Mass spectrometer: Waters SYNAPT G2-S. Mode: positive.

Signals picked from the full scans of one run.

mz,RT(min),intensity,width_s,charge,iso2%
429.092,7.37,3.1e2,1,-,-
119.085,7.37,3.3e2,3,-,-
199.179,7.38,3.3e2,1,-,-
197.060,7.38,2.8e2,1,-,-
178.129,7.39,3.2e2,1,-,-
130.032,7.39,2.4e2,1,-,-
121.029,7.39,3.1e2,1,-,-
217.107,7.39,2.8e2,1,-,-
119.085,7.40,2.9e2,1,-,-
504.106,7.40,3.3e2,1,-,-
105.034,7.40,4.1e2,2,-,-
121.066,7.40,2.6e2,2,-,-
220.177,7.41,2.5e2,2,-,-
199.181,7.41,3.0e2,1,-,-
178.134,7.41,2.6e2,1,-,-
133.065,7.42,3.3e2,1,-,-
429.088,7.42,2.9e2,2,-,-
131.086,7.42,2.9e2,1,-,-
91.055,7.42,2.6e2,2,-,-
355.069,7.42,3.5e2,4,-,-
445.116,7.42,2.7e2,1,-,-
161.133,7.43,2.7e2,1,-,-
163.075,7.44,3.8e2,3,-,-
504.111,7.44,2.6e2,1,-,-
170.098,7.44,4.3e2,1,-,-
220.179,7.44,2.6e2,1,-,-
503.112,7.44,2.8e2,1,-,-
505.102,7.44,2.4e2,1,-,-
165.091,7.45,2.5e2,1,-,-
199.180,7.45,3.2e2,2,-,-
119.086,7.45,3.2e2,1,-,-
121.065,7.45,2.4e2,1,-,-
203.145,7.46,3.3e2,3,-,-
221.153,7.47,3.0e2,3,-,-
179.064,7.47,2.9e2,3,-,-
249.185,7.47,2.4e2,2,-,-
180.110,7.49,2.4e2,2,-,-
280.097,7.51,2.7e2,1,-,-
187.126,7.51,3.0e2,3,-,-
519.137,7.51,2.8e2,4,-,-
199.181,7.52,3.0e2,2,-,-
125.059,7.52,2.8e2,1,-,-
429.087,7.52,3.7e2,2,-,-
355.065,7.52,3.0e2,4,-,-
105.035,7.53,3.4e2,1,-,-
119.085,7.53,3.1e2,4,-,-
504.105,7.54,3.2e2,1,-,-
159.117,7.54,3.8e2,1,-,-
115.055,7.54,2.7e2,1,-,-
505.104,7.54,2.4e2,1,-,-
178.132,7.54,3.3e2,1,-,-
121.064,7.54,3.1e2,1,-,-
199.179,7.55,2.4e2,2,-,-
205.158,7.56,3.8e2,1,-,-
117.070,7.56,2.6e2,2,-,-
221.152,7.56,2.4e2,1,-,-
133.102,7.56,2.8e2,1,-,-
235.166,7.56,2.8e2,1,-,-
130.031,7.56,2.5e2,1,-,-
145.101,7.57,3.3e2,1,-,-
199.180,7.58,4.3e2,1,-,-
280.096,7.58,2.5e2,2,-,-
203.179,7.58,2.4e2,1,-,-
283.047,7.58,2.4e2,3,-,-
504.105,7.58,2.5e2,3,-,-
221.153,7.59,3.2e2,1,-,-
235.170,7.59,3.6e2,1,-,-
203.086,7.60,3.1e2,1,-,-
199.183,7.60,3.1e2,2,-,-
123.118,7.61,2.7e2,1,-,-
161.132,7.61,3.1e2,1,-,-
178.130,7.62,3.0e2,1,-,-
122.060,7.62,3.0e2,2,-,-
159.117,7.63,2.9e2,2,-,-
504.105,7.64,3.6e2,1,-,-
119.086,7.64,3.4e2,3,-,-
199.180,7.64,2.8e2,2,-,-
122.061,7.64,2.4e2,1,-,-
220.179,7.64,3.4e2,1,-,-
105.070,7.65,2.7e2,1,-,-
174.126,7.65,2.4e2,1,-,-
504.114,7.65,2.9e2,1,-,-
179.064,7.66,3.5e2,2,-,-
136.022,7.66,2.6e2,1,-,-
235.169,7.66,2.8e2,1,-,-
203.144,7.66,2.4e2,2,-,-
430.084,7.66,2.9e2,3,-,-
221.154,7.67,3.2e2,2,-,-
266.150,7.67,2.8e2,2,-,-
220.183,7.67,2.5e2,3,-,-
170.099,7.67,2.9e2,3,-,-
117.070,7.67,3.3e2,2,-,-
121.065,7.67,2.9e2,3,-,-
133.064,7.67,2.8e2,4,-,-
173.134,7.67,2.6e2,2,-,-
356.073,7.68,2.6e2,2,-,-
519.134,7.70,2.8e2,2,-,-
122.060,7.70,3.8e2,4,-,-
445.117,7.70,2.7e2,3,-,-
355.066,7.71,3.2e2,3,-,-
159.117,7.71,2.8e2,3,-,-
199.181,7.71,2.9e2,3,-,-
121.029,7.71,2.6e2,1,-,-
221.153,7.71,3.0e2,1,-,-
429.087,7.71,3.0e2,1,-,-
178.129,7.72,2.5e2,1,-,-
266.152,7.73,2.5e2,2,-,-
117.070,7.74,2.6e2,1,-,-
105.034,7.74,3.8e2,2,-,-
119.085,7.74,3.1e2,2,-,-
503.105,7.74,4.4e2,2,-,-
159.114,7.74,2.8e2,1,-,-
159.117,7.74,3.2e2,1,-,-
161.132,7.74,3.1e2,1,-,-
179.084,7.75,2.9e2,1,-,-
119.086,7.75,3.0e2,1,-,-
235.169,7.75,3.4e2,2,-,-
280.097,7.76,2.9e2,2,-,-
205.160,7.77,2.6e2,1,-,-
179.064,7.77,2.7e2,2,-,-
221.155,7.77,2.6e2,3,-,-
187.124,7.78,3.8e2,1,-,-
187.126,7.79,2.9e2,1,-,-
163.074,7.80,3.7e2,2,-,-
131.086,7.80,2.8e2,2,-,-
136.021,7.80,2.4e2,1,-,-
186.183,7.81,2.4e2,2,-,-
158.097,7.81,2.4e2,1,-,-
133.064,7.82,3.0e2,2,-,-
199.182,7.82,4.3e2,1,-,-
159.115,7.82,3.5e2,2,-,-
504.107,7.82,3.1e2,1,-,-
266.149,7.83,2.5e2,3,-,-
158.096,7.83,2.5e2,2,-,-
235.169,7.83,3.4e2,1,-,-
105.034,7.84,4.2e2,2,-,-
137.061,7.84,2.4e2,1,-,-
504.107,7.86,3.4e2,1,-,-
105.033,7.86,3.1e2,2,-,-
119.085,7.87,3.4e2,6,-,-
220.183,7.88,3.3e2,3,-,-
109.102,7.88,2.5e2,2,-,-
219.172,7.91,4.2e2,2,-,-
520.140,7.91,3.4e2,3,-,-
177.092,7.91,2.7e2,3,-,-
121.065,7.92,3.1e2,2,-,-
136.021,7.92,2.6e2,1,-,-
179.066,7.93,2.5e2,2,-,-
355.068,7.93,3.4e2,5,-,-
179.063,7.93,2.6e2,1,-,-
105.033,7.93,3.4e2,3,-,-
179.086,7.93,3.3e2,1,-,-
199.179,7.93,2.4e2,1,-,-
163.075,7.94,3.8e2,1,-,-
221.154,7.94,3.5e2,1,-,-
281.054,7.94,2.5e2,2,-,-
131.086,7.94,2.6e2,1,-,-
220.177,7.94,2.4e2,2,-,-
159.116,7.95,4.1e2,2,-,-
503.106,7.95,3.4e2,2,-,-
130.032,7.95,2.7e2,1,-,-
356.069,7.95,2.4e2,3,1,-
220.112,7.95,2.4e2,2,-,-
122.062,7.95,2.9e2,1,-,-
199.181,7.95,3.0e2,1,-,-
180.112,7.96,2.7e2,1,-,-
136.022,7.97,2.9e2,1,-,-
235.172,7.97,3.0e2,1,-,-
504.108,7.97,2.5e2,4,-,-
209.153,7.97,2.5e2,1,-,-
163.075,7.97,3.2e2,2,-,-
91.054,7.97,2.7e2,1,-,-
429.088,7.97,2.5e2,1,-,-
282.051,7.97,2.4e2,4,-,-
130.031,7.98,2.9e2,1,-,-
119.086,7.98,4.0e2,2,-,-
519.137,7.98,2.7e2,1,1,-
178.131,7.99,2.7e2,2,-,-
503.110,7.99,2.6e2,2,-,-
355.065,7.99,3.1e2,1,-,-
220.178,7.99,2.9e2,1,-,-
122.060,7.99,4.2e2,3,-,-
135.116,7.99,2.7e2,1,-,-
72.045,7.99,2.7e2,1,-,-
105.070,7.99,2.4e2,2,-,-
199.184,7.99,2.9e2,2,-,-
503.105,8.00,4.1e2,4,-,-
117.070,8.00,2.7e2,2,-,-
186.185,8.00,2.6e2,1,-,-
159.117,8.00,3.0e2,1,-,-
235.168,8.01,3.1e2,2,-,-
133.065,8.02,2.9e2,1,-,-
179.064,8.02,2.8e2,1,-,-
163.112,8.02,2.6e2,2,-,-
203.085,8.02,2.7e2,1,-,-
341.017,8.02,3.2e2,1,-,-
163.074,8.02,2.7e2,1,-,-
519.137,8.02,2.4e2,2,-,-
220.180,8.03,3.2e2,2,-,-
119.086,8.04,3.7e2,1,-,-
